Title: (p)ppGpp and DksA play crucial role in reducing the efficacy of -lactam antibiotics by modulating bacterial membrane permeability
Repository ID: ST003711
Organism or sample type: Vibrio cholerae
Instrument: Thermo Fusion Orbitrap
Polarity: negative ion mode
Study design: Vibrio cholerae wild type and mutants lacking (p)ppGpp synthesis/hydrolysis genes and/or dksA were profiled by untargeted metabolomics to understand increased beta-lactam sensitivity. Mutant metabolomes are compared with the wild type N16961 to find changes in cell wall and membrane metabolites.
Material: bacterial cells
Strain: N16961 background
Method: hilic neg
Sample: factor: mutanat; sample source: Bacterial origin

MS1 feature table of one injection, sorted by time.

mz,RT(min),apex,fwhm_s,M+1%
440.724,4.66,4.9e3,9,-
165.075,4.69,3.8e4,27,-
220.083,4.69,1.4e4,28,-
530.630,4.69,1.4e4,12,-
602.566,4.69,1.3e4,14,-
586.592,4.69,1.2e4,18,-
508.664,4.69,8.3e3,12,-
235.919,4.69,7.7e3,28,-
678.496,4.69,7.3e3,16,-
588.589,4.69,6.8e3,14,-
322.843,4.69,6.7e3,9,-
810.386,4.69,6.4e3,11,-
644.550,4.69,5.2e3,9,-
124.001,4.69,4.8e3,43,-
750.431,4.69,4.8e3,9,-
173.082,4.72,1.4e4,11,-
117.004,4.72,1.1e4,11,-
91.030,4.72,1.1e4,261,-
618.446,4.72,5.8e3,12,-
102.064,4.72,5.5e3,105,-
204.020,4.75,1.7e4,25,-
214.049,4.75,1.4e4,28,-
280.104,4.75,9.6e3,43,-
341.027,4.75,7.8e3,7,-
206.017,4.75,5.7e3,11,-
144.066,4.75,5.1e3,16,-
130.051,4.75,4.8e3,66,-
357.001,4.78,2.9e4,9,-
135.030,4.78,1.7e4,32,-
228.064,4.78,1.6e4,41,-
358.999,4.78,1.1e4,9,-
151.026,4.78,7.7e3,7,-
319.045,4.78,7.3e3,9,-
154.037,4.78,6.0e3,32,-
388.658,4.78,5.9e3,11,-
143.035,4.81,5.4e3,11,-
366.046,4.84,3.3e4,16,15
173.057,4.84,2.4e4,11,-
160.061,4.84,1.2e4,12,-
579.812,4.84,1.1e4,20,-
539.859,4.84,9.2e3,20,-
439.979,4.84,9.0e3,14,-
543.853,4.84,8.1e3,20,-
395.988,4.84,8.0e3,21,-
413.976,4.84,7.6e3,16,-
211.001,4.84,7.2e3,9,-
155.046,4.84,6.6e3,14,-
464.023,4.84,6.5e3,14,-
391.994,4.87,4.5e4,20,19
319.065,4.87,3.8e4,21,-
150.042,4.87,2.5e4,25,-
505.880,4.87,2.4e4,20,-
429.950,4.87,2.0e4,20,-
541.856,4.87,1.5e4,20,-
167.021,4.87,1.2e4,9,-
507.877,4.87,1.1e4,20,-
615.789,4.87,1.0e4,20,-
489.906,4.87,8.5e3,16,-
364.088,4.87,7.3e3,12,-
577.815,4.87,7.2e3,14,-
675.086,4.87,6.3e3,14,-
765.651,4.87,5.3e3,16,-
687.724,4.87,5.2e3,16,-
561.841,4.87,5.2e3,12,-
486.024,4.87,5.1e3,20,-
453.994,4.87,4.9e3,9,-
380.062,4.90,3.8e4,20,15
465.926,4.90,3.0e4,20,-
503.882,4.90,2.3e4,18,-
689.722,4.90,1.4e4,18,-
321.062,4.90,1.3e4,20,-
340.043,4.90,1.1e4,18,-
617.786,4.90,8.8e3,18,-
159.030,4.90,8.6e3,14,-
599.815,4.90,8.1e3,11,-
449.953,4.90,7.1e3,18,-
113.061,4.90,7.0e3,162,-
415.973,4.90,6.9e3,14,-
487.908,4.90,6.7e3,16,-
563.838,4.90,6.6e3,16,-
675.745,4.90,6.3e3,16,-
242.052,4.90,5.7e3,16,-
565.176,4.90,5.5e3,9,-
899.540,4.90,4.9e3,11,-
170.024,4.90,4.8e3,45,-
467.924,4.93,3.1e4,20,-
283.082,4.93,1.7e4,12,-
469.921,4.93,1.2e4,20,-
693.716,4.93,7.6e3,16,-
653.745,4.93,5.4e3,12,-
328.090,4.93,4.9e3,14,-
257.028,4.96,4.0e4,9,-
279.858,4.96,3.3e4,12,-
400.111,4.96,3.1e4,18,-
719.487,4.96,2.7e4,7,-
267.074,4.96,2.0e4,14,-
474.044,4.96,1.9e4,16,-
431.947,4.96,1.5e4,18,-
547.977,4.96,1.2e4,18,-
745.503,4.96,1.2e4,16,-
717.472,4.96,1.2e4,18,-
691.719,4.96,1.1e4,20,-
117.035,4.96,1.1e4,23,-
549.973,4.96,1.1e4,14,-
241.884,4.96,1.0e4,11,-
451.950,4.96,8.0e3,14,-
585.932,4.96,6.7e3,12,-
243.881,4.96,6.5e3,9,-
342.812,4.96,5.8e3,7,-
841.581,4.96,5.6e3,14,-
237.092,4.99,3.1e4,16,-
277.861,4.99,3.1e4,14,-
281.855,4.99,9.7e3,30,-
476.041,4.99,8.2e3,11,-
673.748,4.99,6.7e3,16,-
581.809,4.99,6.5e3,16,-
525.882,4.99,5.5e3,16,-
749.677,4.99,4.5e3,14,-
187.072,5.02,3.4e4,7,-
345.080,5.02,3.2e4,20,-
257.063,5.02,2.8e4,46,-
216.051,5.02,2.6e4,16,-
412.091,5.02,1.9e4,21,-
414.088,5.02,1.4e4,21,-
279.039,5.02,7.4e3,11,-
108.021,5.02,6.9e3,53,-
178.037,5.02,6.0e3,62,-
358.199,5.05,2.6e4,11,15
488.021,5.05,7.2e3,16,-
298.752,5.05,7.1e3,21,-
364.794,5.05,4.7e3,7,-
556.492,5.08,2.4e4,23,-
173.057,5.08,1.7e4,5,-
538.521,5.08,1.3e4,39,-
201.124,5.08,1.2e4,5,-
628.428,5.08,8.6e3,27,-
157.908,5.08,8.0e3,11,-
992.103,5.08,6.9e3,32,-
972.135,5.08,6.6e3,37,-
265.148,5.10,4.4e4,7,-
166.835,5.10,3.0e4,12,-
704.357,5.10,2.0e4,11,-
540.518,5.10,1.9e4,36,-
632.422,5.10,1.4e4,25,-
274.141,5.10,1.4e4,7,-
208.935,5.10,9.2e3,53,-
634.419,5.10,8.5e3,30,-
473.218,5.10,7.0e3,46,-
670.414,5.10,6.5e3,41,-
194.906,5.10,6.4e3,23,-
502.657,5.10,6.3e3,27,-
974.132,5.10,6.0e3,18,-
325.116,5.10,5.5e3,11,-
178.943,5.14,7.4e3,46,-
159.066,5.14,6.9e3,11,-
104.954,5.14,6.2e3,46,-
477.173,5.16,4.2e4,11,18
188.972,5.16,8.8e3,46,-
314.885,5.16,7.7e3,48,-
292.838,5.16,6.6e3,21,-
196.073,5.16,6.3e3,7,-
127.015,5.16,4.8e3,73,-
91.004,5.19,2.8e4,76,-
388.664,5.19,1.4e4,20,-
470.609,5.19,6.2e3,16,-
276.825,5.19,4.8e3,9,-
298.177,5.19,4.7e3,13,-
276.864,5.19,4.6e3,27,-
135.895,5.22,3.1e4,11,-
174.839,5.22,1.5e4,16,-
143.915,5.22,1.3e4,25,-
263.890,5.22,8.5e3,50,-
256.822,5.22,7.9e3,30,-
253.827,5.22,7.4e3,23,-
136.893,5.22,7.3e3,16,-
146.867,5.22,7.2e3,36,-
157.863,5.22,6.7e3,43,-
141.056,5.22,6.1e3,21,-
258.819,5.22,5.8e3,21,-
135.902,5.22,5.5e3,11,-
171.066,5.22,4.9e3,14,-
482.559,5.25,3.5e4,32,-
259.816,5.25,3.2e4,30,-
466.585,5.25,2.3e4,13,-
558.489,5.25,2.1e4,21,-
554.495,5.25,1.8e4,23,-
690.381,5.25,1.8e4,30,-
468.582,5.25,1.8e4,13,-
320.718,5.25,1.7e4,25,-
464.588,5.25,1.7e4,23,-
614.451,5.25,1.6e4,11,-
155.911,5.25,1.5e4,7,-
217.119,5.25,1.5e4,18,-
986.112,5.25,1.3e4,11,-
132.900,5.25,1.2e4,46,-
560.487,5.25,1.1e4,30,-
612.454,5.25,1.1e4,11,-
172.842,5.25,1.0e4,20,-
764.314,5.25,9.3e3,36,-
598.478,5.25,8.7e3,23,-
412.622,5.25,8.3e3,30,-
221.842,5.25,7.9e3,30,-
144.870,5.25,7.9e3,32,-
970.137,5.25,7.8e3,39,-
470.580,5.25,7.3e3,36,-
766.311,5.25,7.2e3,18,-
710.350,5.25,6.1e3,27,-
522.548,5.25,5.8e3,16,-
620.443,5.25,5.3e3,14,-
294.732,5.25,5.2e3,29,-
173.004,5.25,5.1e3,25,-
299.866,5.25,5.1e3,23,-
343.742,5.25,5.1e3,20,-
121.039,5.25,4.5e3,29,-
227.140,5.28,1.7e4,9,-
258.146,5.28,1.7e4,7,-
404.632,5.28,1.6e4,27,-
213.017,5.28,1.3e4,64,-
261.893,5.28,1.2e4,43,-
209.067,5.28,1.2e4,16,-
618.445,5.28,9.8e3,20,-
128.892,5.28,9.4e3,18,-
213.880,5.28,9.2e3,23,-
657.711,5.28,7.8e3,9,-
127.040,5.28,7.1e3,80,-
177.845,5.28,6.8e3,57,-
600.475,5.28,6.4e3,37,-
297.869,5.28,6.1e3,14,-
134.897,5.28,4.7e3,14,-
375.070,5.28,4.7e3,16,-
610.458,5.28,4.6e3,14,-
157.051,5.28,4.4e3,25,-
158.847,5.31,2.4e4,41,-
247.041,5.31,2.3e4,18,-
173.057,5.31,1.1e4,13,-
219.845,5.31,1.0e4,32,-
376.679,5.31,5.9e3,36,-
279.858,5.34,1.5e4,11,-
277.861,5.34,1.3e4,14,-
298.757,5.34,1.0e4,62,-
192.949,5.34,7.9e3,12,-
586.592,5.34,7.4e3,11,-
446.622,5.34,5.9e3,43,-
438.726,5.34,5.7e3,7,-
232.975,5.37,2.9e4,59,-
190.952,5.37,2.7e4,11,-
174.978,5.37,1.9e4,9,-
228.908,5.37,1.7e4,11,-
302.841,5.37,1.6e4,9,-
256.903,5.37,1.2e4,9,-
257.028,5.37,8.7e3,7,-
252.952,5.37,8.4e3,7,-
230.905,5.37,8.2e3,11,-
332.833,5.37,7.7e3,7,-
286.867,5.37,6.3e3,11,-
338.817,5.37,5.8e3,9,-
173.118,5.37,4.8e3,16,-
201.802,5.40,3.6e4,32,-
318.976,5.40,2.1e4,9,-
320.973,5.40,9.3e3,7,-
198.808,5.40,8.2e3,34,-
392.909,5.40,7.0e3,14,-
394.906,5.40,6.6e3,20,-
412.708,5.40,5.8e3,23,-
486.642,5.40,5.0e3,23,-
193.816,5.43,1.7e4,30,-
187.010,5.43,9.6e3,52,-
524.544,5.43,8.7e3,39,-
210.932,5.43,7.4e3,52,-
468.838,5.43,7.4e3,7,-
984.114,5.43,7.3e3,21,-
152.936,5.43,6.6e3,32,-
187.861,5.43,6.3e3,60,-
136.863,5.43,6.1e3,16,-
226.816,5.43,5.7e3,23,-
181.072,5.46,4.7e4,9,-
164.838,5.46,4.5e4,7,-
161.842,5.46,4.4e4,12,-
159.845,5.46,4.1e4,7,-
166.837,5.46,3.4e4,9,-
500.658,5.46,3.3e4,25,59
168.832,5.46,2.4e4,7,-
146.046,5.46,2.4e4,18,-
513.665,5.46,2.3e4,27,63
390.655,5.46,2.1e4,16,-
231.979,5.46,2.0e4,21,-
514.673,5.46,1.8e4,18,57
163.839,5.46,1.6e4,27,-
509.157,5.46,1.6e4,21,-
300.749,5.46,1.6e4,36,-
542.515,5.46,1.5e4,12,-
96.922,5.46,1.4e4,48,-
374.222,5.46,1.2e4,16,-
302.746,5.46,1.2e4,16,-
298.752,5.46,1.1e4,12,-
166.833,5.46,1.0e4,34,-
202.960,5.46,1.0e4,36,-
674.408,5.46,1.0e4,16,-
189.861,5.46,9.7e3,9,-
522.549,5.46,8.7e3,11,-
676.404,5.46,8.7e3,53,-
170.833,5.46,8.6e3,23,-
450.611,5.46,7.4e3,25,-
526.541,5.46,6.8e3,12,-
487.306,5.46,6.5e3,12,-
448.614,5.46,6.1e3,9,-
187.109,5.46,6.0e3,7,-
178.841,5.46,5.9e3,46,-
596.482,5.46,5.5e3,11,-
154.934,5.46,4.8e3,23,-
499.650,5.49,4.1e4,23,38
344.183,5.49,3.5e4,16,14
477.173,5.49,1.8e4,9,-
311.024,5.49,1.2e4,7,-
386.666,5.49,8.1e3,50,-
221.852,5.49,7.8e3,36,-
169.877,5.49,7.7e3,50,-
144.066,5.49,6.1e3,46,-
220.960,5.49,5.3e3,37,-
100.004,5.49,4.7e3,46,-
146.082,5.52,3.9e4,11,-
958.518,5.52,2.4e4,11,106
522.671,5.52,2.3e4,18,32
510.165,5.52,1.0e4,20,-
196.811,5.52,8.3e3,27,-
372.690,5.52,8.1e3,46,-
95.025,5.52,4.5e3,29,-
508.655,5.55,4.4e4,16,44
244.083,5.55,3.3e4,7,-
242.052,5.55,2.6e4,12,-
113.024,5.55,2.3e4,16,-
924.487,5.55,1.9e4,11,116
282.809,5.55,1.1e4,27,-
225.062,5.55,1.1e4,16,-
214.049,5.55,9.3e3,9,-
170.911,5.55,8.7e3,34,-
356.742,5.55,5.2e3,14,-
161.045,5.58,2.6e4,14,-
253.999,5.58,1.6e4,9,-
168.914,5.58,1.2e4,44,-
163.040,5.58,1.0e4,12,-
280.812,5.58,1.0e4,18,-
258.978,5.58,9.7e3,16,-
134.028,5.58,8.5e3,12,-
219.855,5.58,8.1e3,34,-
494.640,5.58,6.3e3,12,-
213.125,5.58,5.3e3,9,-
143.035,5.61,2.2e4,14,-
223.002,5.61,2.2e4,9,-
296.934,5.61,1.6e4,9,-
239.077,5.61,1.5e4,14,-
370.867,5.61,9.0e3,16,-
278.044,5.61,8.2e3,7,-
92.025,5.61,7.2e3,176,-
202.026,5.61,6.9e3,39,-
270.216,5.61,5.4e3,43,-
93.009,5.61,5.1e3,39,-
222.827,5.61,4.9e3,39,-
157.051,5.61,4.4e3,25,-
144.973,5.64,2.9e4,76,-
145.050,5.64,2.2e4,27,-
192.959,5.64,2.0e4,48,-
203.104,5.64,1.7e4,9,-
143.978,5.64,1.6e4,62,-
194.956,5.64,7.1e3,53,-
328.901,5.64,7.0e3,27,-
225.186,5.64,6.2e3,94,-
678.431,5.64,5.5e3,11,-
155.071,5.64,5.0e3,57,-
105.019,5.67,4.7e4,9,-
314.731,5.67,1.5e4,57,-
99.008,5.67,1.2e4,12,-
390.661,5.67,8.1e3,48,-
304.856,5.67,7.6e3,32,-
300.965,5.67,5.4e3,25,-
306.853,5.67,5.3e3,20,-
406.949,5.67,4.7e3,53,-
261.055,5.70,3.4e4,16,-
240.798,5.70,1.2e4,44,-
338.775,5.70,1.1e4,30,-
224.166,5.70,1.1e4,21,-
238.801,5.70,1.0e4,57,-
299.011,5.70,7.0e3,12,-
338.929,5.70,6.4e3,30,-
300.754,5.70,5.4e3,48,-
127.076,5.70,5.4e3,59,-
145.014,5.73,4.5e4,12,-
118.969,5.73,1.7e4,30,-
173.093,5.73,8.7e3,9,-
203.023,5.73,7.1e3,50,-
256.903,5.73,7.1e3,7,-
472.607,5.73,7.0e3,28,-
296.919,5.73,6.8e3,28,-
362.820,5.73,6.3e3,25,-
394.896,5.73,5.5e3,11,-
496.651,5.73,5.0e3,18,-
193.035,5.73,4.5e3,23,-
414.706,5.73,4.4e3,20,-
188.936,5.76,4.2e4,12,-
116.007,5.76,3.9e4,14,-
